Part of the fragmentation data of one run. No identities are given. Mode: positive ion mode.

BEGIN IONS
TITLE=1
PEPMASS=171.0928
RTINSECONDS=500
114.075 10
115.107 8
116.916 9
125.091 9
126.077 9
138.957 5
143.100 19
154.145 12
171.093 100
END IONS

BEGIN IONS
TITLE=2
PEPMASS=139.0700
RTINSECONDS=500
80.041 4
83.054 2
88.024 4
96.056 6
109.063 18
111.079 2
121.061 48
122.068 3
139.070 100
END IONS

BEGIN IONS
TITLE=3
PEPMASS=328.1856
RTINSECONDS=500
84.071 4
86.086 68
104.040 6
116.057 79
118.047 5
120.065 7
130.050 6
147.057 7
183.126 9
185.142 100
186.147 7
197.108 5
213.134 47
214.072 6
215.122 5
229.126 14
249.071 8
263.852 6
267.112 6
284.109 5
299.151 6
326.342 15
END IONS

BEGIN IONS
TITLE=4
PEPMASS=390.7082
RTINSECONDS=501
84.070 54
86.086 19
87.089 9
98.051 6
116.058 9
129.085 15
138.113 7
156.058 11
183.130 27
197.143 10
211.119 21
227.075 13
244.101 100
244.136 7
245.100 23
249.121 10
261.127 7
276.125 7
295.130 7
310.168 8
341.179 12
341.225 10
END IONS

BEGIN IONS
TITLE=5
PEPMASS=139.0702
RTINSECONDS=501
80.040 2
94.056 3
95.011 3
95.037 3
96.057 2
96.999 3
107.050 3
108.056 6
109.063 18
111.042 5
120.030 2
121.003 4
121.063 21
122.059 2
124.045 2
139.070 100
END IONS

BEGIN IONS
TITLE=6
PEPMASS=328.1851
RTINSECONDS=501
84.070 15
86.086 61
116.057 100
117.060 6
120.066 22
125.092 6
157.151 7
179.081 7
183.130 11
184.128 9
185.144 90
186.143 18
208.080 6
211.121 8
212.124 7
213.135 41
229.135 14
251.817 6
282.086 8
311.128 6
326.145 7
326.337 6
END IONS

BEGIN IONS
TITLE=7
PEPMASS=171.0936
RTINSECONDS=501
75.049 10
86.087 20
97.053 10
98.042 7
98.077 8
114.027 11
126.076 17
128.048 10
139.976 8
143.102 8
155.954 5
171.094 100
END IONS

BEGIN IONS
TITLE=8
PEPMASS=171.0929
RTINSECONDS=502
83.073 6
86.084 14
87.082 6
97.055 7
99.044 8
102.954 6
114.079 9
115.035 6
126.074 13
128.944 8
132.924 6
143.086 6
143.104 25
144.063 5
171.092 100
END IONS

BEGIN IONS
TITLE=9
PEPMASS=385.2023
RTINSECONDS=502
86.087 33
134.027 16
138.081 12
156.056 12
169.113 12
183.130 21
189.102 19
197.099 24
201.102 18
211.121 35
229.133 12
244.141 23
278.152 15
286.141 100
287.144 32
300.110 12
310.175 25
327.142 13
383.120 13
383.233 16
383.259 13
385.203 98
END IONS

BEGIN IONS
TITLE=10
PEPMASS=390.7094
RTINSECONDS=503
84.035 29
84.071 32
86.087 33
115.073 18
116.054 14
120.067 23
129.085 23
136.059 19
147.058 43
167.035 13
183.129 53
185.141 13
197.142 20
201.102 15
211.121 24
223.043 22
225.017 31
227.072 15
244.099 100
245.102 16
251.147 16
343.232 15
END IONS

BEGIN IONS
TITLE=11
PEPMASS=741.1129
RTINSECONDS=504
91.046 8
149.028 25
167.036 32
225.019 23
239.069 28
281.020 11
283.000 12
284.978 7
299.028 100
300.029 22
301.028 17
344.940 15
355.030 18
358.990 28
359.989 12
360.988 6
414.993 13
415.990 6
429.042 28
430.041 9
503.053 19
504.057 11
END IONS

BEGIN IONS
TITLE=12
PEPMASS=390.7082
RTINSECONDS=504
84.070 49
86.088 27
116.055 20
130.033 13
136.058 16
147.058 41
183.128 46
207.085 12
223.037 32
225.016 69
226.021 18
226.986 13
227.072 16
244.102 100
245.093 15
266.966 15
278.121 16
299.033 27
309.179 15
341.217 22
341.679 15
381.213 13
END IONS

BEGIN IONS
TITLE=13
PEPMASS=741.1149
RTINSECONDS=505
147.049 9
149.027 28
167.036 33
225.018 37
239.069 35
240.069 9
266.968 9
281.017 9
282.999 9
284.978 9
299.028 100
300.029 26
301.025 9
344.939 14
355.030 16
358.989 34
359.991 9
360.988 9
414.989 20
429.044 21
503.054 24
504.055 8
END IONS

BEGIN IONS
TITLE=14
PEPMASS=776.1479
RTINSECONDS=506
167.034 18
223.041 50
224.041 20
225.017 52
226.014 15
283.001 13
284.978 55
297.051 20
298.052 16
299.030 74
300.031 19
355.030 50
356.029 27
357.035 15
358.989 34
371.061 100
372.062 42
373.059 12
429.040 27
445.072 38
446.076 17
503.052 14
END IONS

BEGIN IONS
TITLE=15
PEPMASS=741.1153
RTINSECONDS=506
91.047 36
149.029 44
150.032 22
167.038 73
221.062 20
225.018 87
239.070 65
240.073 30
281.021 25
282.996 30
284.983 35
299.027 100
300.039 33
344.936 37
355.034 24
358.989 75
359.987 33
414.990 39
416.997 22
429.042 57
503.045 33
504.051 35
END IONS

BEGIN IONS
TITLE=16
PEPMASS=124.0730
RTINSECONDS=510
83.052 5
116.956 6
124.074 100
END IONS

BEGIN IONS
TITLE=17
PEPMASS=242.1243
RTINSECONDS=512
84.036 32
86.085 28
107.957 7
120.072 12
123.079 9
124.026 8
141.086 7
166.040 7
173.063 7
186.045 7
192.096 7
197.090 8
197.107 13
197.132 13
198.108 10
199.060 8
217.084 7
225.102 100
226.096 14
226.192 8
235.092 8
242.122 9
END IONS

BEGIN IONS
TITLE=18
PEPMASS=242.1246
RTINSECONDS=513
84.026 8
86.086 25
98.051 9
105.051 8
114.075 14
129.051 14
136.109 13
145.977 9
165.110 8
169.052 10
197.106 32
197.125 11
198.112 17
202.971 5
206.059 6
225.100 100
225.136 28
225.791 6
226.142 9
END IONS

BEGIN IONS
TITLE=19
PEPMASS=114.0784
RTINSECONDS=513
89.990 11
100.996 10
107.998 20
108.946 6
114.079 100
END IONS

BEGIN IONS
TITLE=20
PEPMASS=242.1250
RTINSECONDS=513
84.034 16
85.092 9
86.088 85
98.049 8
98.086 12
120.067 9
129.049 12
130.036 10
141.089 15
154.078 12
170.123 10
197.108 73
197.142 18
198.114 20
200.178 14
223.101 10
225.098 100
225.142 32
226.108 14
226.172 8
237.110 11
242.124 27
END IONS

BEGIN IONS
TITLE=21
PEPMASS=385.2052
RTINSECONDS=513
84.034 8
85.076 7
86.086 28
110.060 15
120.068 12
130.053 7
136.064 10
147.054 7
169.118 12
183.131 9
189.034 7
197.109 23
198.120 7
201.078 7
211.124 15
215.116 14
229.127 9
286.147 100
287.143 9
288.162 17
383.245 9
385.206 75
END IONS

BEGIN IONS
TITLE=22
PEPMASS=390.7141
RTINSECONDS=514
84.071 54
86.086 15
110.053 12
120.069 26
130.038 23
147.061 27
181.112 14
183.130 45
184.135 22
188.122 15
211.120 36
227.079 30
228.079 12
244.106 100
245.108 14
249.076 13
249.136 12
250.086 18
255.183 14
263.107 12
295.136 17
324.213 16
END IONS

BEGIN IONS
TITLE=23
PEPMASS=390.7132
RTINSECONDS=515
84.073 26
85.056 11
100.069 11
129.089 32
130.037 23
136.063 10
147.062 18
158.088 12
169.078 12
169.112 10
187.129 13
207.098 11
211.121 26
244.105 100
245.111 15
249.139 18
270.159 12
308.131 11
320.087 19
341.218 22
356.653 15
374.832 11
END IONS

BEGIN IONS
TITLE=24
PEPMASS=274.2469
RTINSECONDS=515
84.035 7
86.088 8
88.064 7
102.080 7
103.047 9
115.031 7
116.058 7
120.069 12
130.055 6
146.043 6
158.131 9
173.110 7
211.114 9
219.081 6
230.221 10
231.091 6
233.109 7
251.122 7
259.055 7
263.972 7
271.127 8
274.250 100
END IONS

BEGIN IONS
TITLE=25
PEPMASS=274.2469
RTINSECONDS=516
81.024 6
84.035 14
86.091 14
88.066 14
102.080 10
119.051 16
120.072 14
131.998 11
136.067 17
166.035 10
173.100 11
205.078 6
207.105 9
215.068 10
231.071 10
233.091 10
256.231 22
257.247 6
259.081 12
260.084 9
274.248 100
END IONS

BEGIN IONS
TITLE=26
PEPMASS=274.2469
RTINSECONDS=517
82.022 4
84.072 8
86.088 8
107.038 5
118.053 6
120.067 5
121.038 5
127.075 6
130.037 6
136.062 9
165.081 4
174.117 8
210.202 5
226.889 4
231.089 5
231.169 6
243.097 6
247.070 5
253.145 5
257.110 4
259.076 17
274.244 100
END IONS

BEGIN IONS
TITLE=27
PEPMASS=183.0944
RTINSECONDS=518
82.040 22
87.048 18
98.085 15
110.062 22
115.952 19
116.958 14
117.043 13
118.033 15
121.063 22
123.083 37
124.042 19
135.075 16
138.035 14
140.060 30
147.053 19
147.077 17
154.038 19
155.041 16
155.107 32
164.052 100
166.094 23
183.096 45
END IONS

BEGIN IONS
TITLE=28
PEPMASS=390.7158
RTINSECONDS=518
78.958 10
84.072 40
86.086 14
91.041 10
116.061 17
120.069 12
130.037 13
147.065 10
169.120 21
180.097 10
182.114 15
183.132 59
211.118 25
217.098 11
230.045 11
244.105 100
250.067 10
319.167 10
333.829 11
341.176 12
341.229 22
342.230 12
END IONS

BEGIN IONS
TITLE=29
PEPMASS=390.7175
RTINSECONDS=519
86.086 11
100.065 15
115.076 15
130.038 24
136.058 15
147.044 16
153.063 14
181.085 12
183.131 68
197.111 19
199.089 20
244.107 100
245.105 12
270.121 15
282.149 13
323.217 21
324.205 13
325.107 14
341.224 19
347.652 12
385.205 13
389.194 16
END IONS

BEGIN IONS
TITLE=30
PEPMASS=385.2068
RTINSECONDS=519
84.076 10
102.047 11
116.057 9
120.069 9
134.024 9
169.115 27
183.130 14
195.131 9
197.108 24
211.037 10
216.117 8
219.056 7
224.027 8
229.122 8
245.162 9
286.150 100
288.156 12
349.137 10
374.192 8
383.183 8
383.244 15
385.211 90
END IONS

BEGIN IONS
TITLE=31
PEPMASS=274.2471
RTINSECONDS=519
85.074 10
86.087 7
88.064 8
105.061 7
115.046 9
118.050 8
118.074 8
120.068 15
130.087 8
138.053 8
143.044 9
155.097 12
170.063 7
176.889 8
186.071 8
205.074 8
231.085 15
235.089 8
240.128 9
245.115 8
259.086 17
274.247 100
END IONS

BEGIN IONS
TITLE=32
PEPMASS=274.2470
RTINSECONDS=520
84.075 7
86.027 6
86.087 5
88.063 6
102.044 4
105.001 4
110.057 6
120.068 13
130.049 6
150.087 5
165.038 6
166.089 5
190.886 4
201.102 4
221.097 9
231.096 11
232.092 6
236.118 7
256.117 4
259.081 17
259.120 7
274.248 100
END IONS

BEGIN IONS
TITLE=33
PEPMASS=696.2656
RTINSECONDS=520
90.964 4
169.045 6
190.070 4
192.971 4
217.095 4
233.111 4
262.124 5
349.139 4
389.832 5
398.141 6
425.175 21
472.167 6
527.185 5
540.227 6
568.184 6
568.225 20
569.228 15
570.230 5
651.251 23
652.250 7
679.242 8
696.267 100
END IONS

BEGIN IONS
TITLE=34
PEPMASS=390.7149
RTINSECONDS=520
84.072 45
86.087 16
88.029 7
116.058 15
120.068 8
129.087 18
130.037 16
136.061 10
147.066 17
166.070 8
169.114 9
183.132 45
195.098 13
231.150 7
244.106 100
245.106 28
249.136 9
306.180 7
309.153 11
323.213 8
341.231 8
373.223 7
END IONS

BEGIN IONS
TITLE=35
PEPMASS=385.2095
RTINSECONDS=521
84.033 10
84.073 12
86.089 12
110.057 29
126.042 21
139.112 9
169.119 15
170.123 12
183.131 22
189.107 10
197.111 27
211.129 11
215.123 10
237.119 12
284.971 11
286.148 100
295.133 17
310.182 26
311.193 15
338.304 13
358.200 14
385.206 82
END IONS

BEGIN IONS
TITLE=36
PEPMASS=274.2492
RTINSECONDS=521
88.063 6
106.076 10
120.057 6
121.091 5
156.044 5
158.016 6
164.061 2
170.048 4
188.008 6
188.052 10
201.101 6
207.125 5
217.005 7
233.102 5
256.244 6
259.083 15
274.249 100
END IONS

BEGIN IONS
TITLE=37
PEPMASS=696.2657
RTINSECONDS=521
166.035 3
190.883 4
211.083 5
236.099 5
266.088 6
289.071 3
309.121 4
425.179 15
426.216 3
429.141 3
471.178 14
472.180 4
483.146 3
509.158 3
568.220 22
569.232 8
642.139 3
651.245 6
652.250 9
680.256 4
694.064 5
696.267 100
END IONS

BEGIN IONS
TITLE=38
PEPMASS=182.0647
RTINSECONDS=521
80.034 7
85.065 5
86.089 5
93.041 7
99.045 4
109.065 5
111.082 8
133.061 6
135.075 4
136.063 9
137.057 8
139.049 3
141.051 4
147.081 5
151.119 5
153.121 25
154.119 3
156.051 11
162.032 7
164.056 11
165.084 6
182.061 100
END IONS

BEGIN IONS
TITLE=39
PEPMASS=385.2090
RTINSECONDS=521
84.030 12
86.088 22
123.043 17
126.045 14
128.096 15
136.060 18
169.116 30
189.109 32
194.055 13
197.111 31
206.146 16
211.052 13
217.899 14
229.134 37
241.123 15
256.096 14
286.150 100
288.163 29
299.107 14
383.190 15
383.245 27
385.209 51
END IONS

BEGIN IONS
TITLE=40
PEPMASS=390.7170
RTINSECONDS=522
84.071 42
86.089 40
120.072 18
130.043 15
131.048 14
147.060 16
169.093 14
169.112 14
183.131 47
187.120 13
197.109 15
211.123 32
221.017 16
227.080 35
242.138 13
244.103 100
304.159 13
341.183 15
341.225 14
346.656 14
364.124 13
382.170 13
END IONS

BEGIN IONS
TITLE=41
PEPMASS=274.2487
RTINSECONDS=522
84.028 5
84.070 8
86.088 11
88.054 8
91.044 6
98.078 6
106.074 6
120.070 14
123.043 6
144.067 8
168.066 6
170.039 6
173.112 6
188.058 14
188.131 6
191.110 8
224.156 9
231.095 15
233.110 6
234.103 6
259.087 9
274.251 100
END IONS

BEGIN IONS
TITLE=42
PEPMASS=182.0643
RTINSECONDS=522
96.961 4
114.940 4
122.064 4
123.080 17
125.046 6
127.108 3
131.020 6
138.051 13
139.067 4
140.074 6
145.064 5
153.123 11
154.128 5
155.101 13
157.054 4
163.046 6
163.069 10
164.055 10
165.087 7
166.062 8
166.087 4
182.063 100
END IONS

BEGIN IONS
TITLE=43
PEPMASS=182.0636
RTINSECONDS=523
86.088 6
97.070 5
108.057 6
116.039 5
121.067 4
122.844 3
123.067 4
125.058 4
127.108 2
132.052 4
138.023 4
138.038 3
139.075 5
152.081 3
153.124 19
154.125 4
155.105 10
164.058 7
165.077 5
168.993 3
177.936 5
182.064 100
END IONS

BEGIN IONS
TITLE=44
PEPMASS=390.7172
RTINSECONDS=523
84.036 24
84.069 66
86.088 36
88.065 13
91.043 21
98.049 20
101.062 14
116.060 15
120.069 20
129.091 14
136.063 22
138.113 27
147.065 27
168.103 17
181.113 22
183.130 47
201.049 15
211.124 47
227.089 16
244.107 100
277.136 19
372.185 15
END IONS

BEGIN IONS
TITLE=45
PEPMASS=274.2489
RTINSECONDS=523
85.056 7
88.067 23
102.078 5
106.074 8
118.043 12
120.066 14
131.070 11
132.062 7
171.062 6
173.107 5
178.121 8
187.091 7
189.068 6
190.062 8
228.103 6
233.045 5
248.120 7
255.221 6
256.225 9
256.241 10
259.088 8
274.251 100
END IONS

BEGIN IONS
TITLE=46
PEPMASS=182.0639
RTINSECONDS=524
85.070 8
90.965 6
110.057 9
115.028 7
122.074 8
123.061 3
123.079 15
140.050 5
152.084 7
153.123 18
155.070 5
155.103 5
164.056 22
164.100 7
182.066 100
END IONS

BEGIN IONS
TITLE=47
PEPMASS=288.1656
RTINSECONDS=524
80.940 5
86.087 100
87.090 11
90.967 5
116.057 48
118.076 12
129.086 5
142.079 9
142.112 13
171.097 23
175.092 11
176.094 6
214.111 15
288.169 5
END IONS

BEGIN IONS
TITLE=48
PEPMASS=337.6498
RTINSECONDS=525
79.046 5
84.050 4
100.065 6
104.040 6
110.080 4
111.069 8
116.058 7
130.036 15
143.105 77
144.109 6
147.062 31
166.089 6
171.094 9
226.130 4
227.080 10
233.104 17
233.147 6
244.107 100
245.101 10
261.100 21
268.145 7
303.290 10
END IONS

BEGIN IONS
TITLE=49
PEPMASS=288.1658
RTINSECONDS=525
86.087 100
116.059 12
118.076 10
127.074 4
142.082 9
142.113 10
143.101 8
169.090 5
171.096 23
175.093 18
176.096 6
214.107 6
288.169 5
END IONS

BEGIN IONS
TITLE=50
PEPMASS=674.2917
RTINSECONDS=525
143.104 7
147.063 15
233.104 19
244.107 100
245.108 14
261.092 5
431.187 5
504.200 84
505.203 17
506.204 5
674.293 25
END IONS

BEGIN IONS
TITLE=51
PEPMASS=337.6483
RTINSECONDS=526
81.062 6
83.047 6
83.076 10
84.035 8
100.066 12
101.058 8
130.035 18
136.063 17
137.070 7
140.022 7
143.104 100
146.067 6
147.062 17
157.120 7
166.078 6
171.099 25
227.086 8
233.107 23
244.107 83
245.110 7
261.099 35
261.130 8
END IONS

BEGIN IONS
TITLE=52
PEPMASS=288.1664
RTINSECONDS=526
86.088 100
92.055 5
93.062 4
112.077 10
116.057 17
118.057 5
118.077 8
124.072 4
128.086 5
129.091 8
142.104 10
143.107 5
171.096 28
175.091 25
197.058 4
197.088 4
214.110 20
227.179 4
251.126 4
272.073 4
272.136 5
END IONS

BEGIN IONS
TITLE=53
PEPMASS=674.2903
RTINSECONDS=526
130.036 6
136.061 8
147.061 12
169.075 5
211.115 4
226.092 5
227.084 5
228.085 4
233.111 23
234.114 5
244.108 100
245.104 8
261.102 12
268.134 10
272.076 4
407.157 5
431.230 5
490.577 5
504.200 91
505.197 16
506.209 6
570.203 4
END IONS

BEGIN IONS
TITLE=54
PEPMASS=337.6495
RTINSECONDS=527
83.076 15
84.085 11
109.093 10
111.110 9
114.077 9
116.061 16
127.075 9
139.130 11
143.105 47
147.065 23
166.079 9
171.091 17
198.105 12
226.101 19
230.098 17
233.102 10
240.153 10
240.211 11
244.107 100
245.106 15
261.099 48
330.139 13
END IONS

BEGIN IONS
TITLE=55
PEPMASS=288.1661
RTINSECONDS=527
84.037 6
86.088 100
87.087 11
90.969 7
113.055 15
113.088 7
115.075 7
116.058 39
118.075 9
119.048 7
120.068 10
127.070 14
129.085 14
169.091 7
172.102 11
175.089 13
186.097 8
197.081 11
206.081 11
214.110 30
286.092 9
288.165 8
END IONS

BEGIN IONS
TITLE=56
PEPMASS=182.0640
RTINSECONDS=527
85.066 8
97.067 11
110.060 9
114.882 5
122.073 8
123.080 7
125.047 7
140.050 13
146.045 8
153.123 14
155.104 7
156.052 15
164.060 34
182.065 100
END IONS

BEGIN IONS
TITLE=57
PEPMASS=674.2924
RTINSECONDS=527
130.036 4
147.063 23
164.062 5
171.101 5
227.082 5
233.105 10
233.127 5
241.917 4
244.109 100
261.098 14
268.135 6
410.160 4
432.194 5
441.108 4
504.202 63
505.202 26
674.292 20
END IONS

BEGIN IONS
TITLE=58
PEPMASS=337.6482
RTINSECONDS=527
83.082 7
86.051 16
86.085 13
100.075 7
110.095 7
131.041 7
143.105 83
144.106 6
147.063 30
164.139 7
171.100 23
196.968 8
233.112 24
233.164 7
244.107 100
245.112 8
247.216 8
261.102 14
268.140 17
272.142 7
303.286 11
318.113 7
END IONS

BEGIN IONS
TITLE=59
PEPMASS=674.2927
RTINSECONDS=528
115.076 5
133.964 4
136.057 5
147.064 15
171.097 4
184.863 6
190.883 4
191.020 4
197.112 9
205.089 4
227.081 8
234.106 5
244.108 100
245.109 11
261.101 10
261.834 5
287.098 4
403.203 5
504.203 70
505.200 31
506.207 8
662.953 5
END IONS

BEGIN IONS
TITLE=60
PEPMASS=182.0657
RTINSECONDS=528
94.048 4
110.050 7
111.037 4
114.080 5
121.065 4
138.056 4
139.081 9
140.051 5
145.060 5
153.122 7
154.132 5
155.109 4
164.056 10
166.071 6
182.064 100
END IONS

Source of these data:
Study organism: Escherichia coli
Mass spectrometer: maXis 4G
Material: culture supernatant
Extract: solid-phase extraction, methanol eluate
Medium: tryptic soy broth
Title: AMG Bloom Attack
Keywords: bacteria, cultures, bloom
